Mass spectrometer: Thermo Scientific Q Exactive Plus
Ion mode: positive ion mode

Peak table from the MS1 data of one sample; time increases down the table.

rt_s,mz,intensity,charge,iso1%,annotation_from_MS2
722,318.2998,3.2e8,1,19,
722,334.2947,8.1e6,1,17,C18H40NO4+
723,290.2685,1.2e8,1,17,C16H36NO3+
724,357.2781,5.0e7,1,27,
724,362.3258,3.6e7,1,20,
724,186.2213,2.5e7,1,13,C12H28N+
724,406.3519,7.3e6,1,20,
724,572.3783,6.2e6,1,38,
724,375.2887,5.4e6,1,27,
724,555.3517,5.1e6,1,36,
724,288.2529,4.3e6,1,17,
725,98.5118,1.6e7,-,-,
726,110.0198,1.5e7,-,-,
726,113.9635,8.3e6,-,-,
728,272.2580,2.0e7,1,18,C16H34NO2+
728,244.2633,9.7e6,1,16,C15H34NO+
732,288.2893,2.7e7,1,17,
734,373.2731,4.0e8,1,26,
734,817.5804,3.0e8,1,54,C48H81O10+
734,355.2626,1.9e8,1,26,
734,834.6069,1.3e8,1,53,C48H84NO10+
734,426.3205,1.2e8,1,26,
734,391.2835,5.4e7,1,25,
734,90.8410,1.4e7,-,-,
734,468.3310,1.1e7,1,26,
734,839.5624,8.6e6,1,53,C48H80NaO10+
734,871.4995,6.8e6,1,63,
734,92.7328,5.9e6,-,-,
734,90.8394,5.8e6,-,-,
734,640.3967,4.9e6,2,56,
736,450.3207,5.5e6,1,29,C26H44NO5+
736,432.3103,4.9e6,1,28,
738,288.2893,3.6e7,1,18,
738,387.1796,6.1e6,1,24,C22H27O6+
738,404.2061,5.8e6,1,25,C22H30NO6+
739,98.5118,2.2e7,-,-,
739,357.2781,3.9e7,1,26,
739,375.2889,4.3e6,1,31,
741,316.2842,3.8e6,1,19,
742,110.0198,2.6e7,-,-,
742,558.4201,4.3e6,1,32,C27H56O10 [M+NH4]+
742,470.3314,4.2e6,1,22,
743,591.3164,9.5e6,1,36,
744,593.3321,2.4e7,1,37,
744,297.1700,4.1e6,2,33,
747,154.9900,1.2e7,-,-,
747,111.0200,7.0e6,-,-,
748,113.9635,1.3e7,-,-,
748,114.0911,5.9e6,-,-,
750,415.2108,1.0e7,1,24,
750,432.2374,5.1e6,1,27,
750,110.0198,3.2e7,-,-,
751,113.9634,1.5e7,1,2,
751,89.5065,4.0e6,-,-,
752,98.5118,3.1e7,-,-,
752,318.2998,6.2e6,1,17,
753,302.3049,8.9e6,1,19,
753,111.0200,7.8e6,-,-,
755,357.2781,1.1e7,1,27,
757,393.2851,4.3e6,1,22,
759,98.5118,3.2e7,-,-,
759,376.3051,5.4e6,1,21,
761,154.9899,1.2e7,1,4,
761,182.9849,6.0e6,-,-,
761,300.2893,6.6e6,1,20,
762,316.3205,2.0e7,1,20,
764,415.2104,3.2e8,1,26,
764,432.2370,2.0e8,1,26,
764,846.4396,6.0e7,1,52,
764,119.0852,2.5e7,1,10,
764,851.3951,1.3e7,1,49,
764,135.0799,1.2e7,1,13,
764,281.1378,1.1e7,1,16,C15H21O5+
764,437.1923,1.1e7,1,24,
764,235.0686,8.6e6,2,24,
764,616.4615,7.5e6,1,34,
764,442.1701,7.4e6,2,62,
764,528.3728,7.1e6,1,30,
764,299.1483,6.5e6,1,19,C15H23O6+
764,255.5819,6.0e6,2,27,
764,119.0831,3.9e6,1,10,
764,397.1999,3.9e6,1,23,C24H29O5+
764,315.2524,4.4e6,-,-,
764,279.2313,4.3e6,-,-,C18H31O2+
770,110.0198,3.3e7,-,-,
773,454.3001,3.8e6,1,24,C21H44NO9+
774,98.5118,2.8e7,-,-,
775,300.2892,5.7e6,1,20,
777,110.0198,3.1e7,-,-,
777,111.0200,8.5e6,-,-,
778,424.3412,5.8e6,1,26,C25H46NO4+
780,357.2780,3.9e8,1,26,
780,785.5904,1.2e8,1,52,C48H81O8+
780,375.2886,4.1e7,1,26,
780,339.2677,1.4e7,1,27,
780,812.5502,5.4e6,2,95,
780,488.2446,4.1e6,1,36,
781,701.3700,6.3e6,1,41,
781,674.5034,5.1e6,1,41,
781,696.4146,3.8e6,1,41,
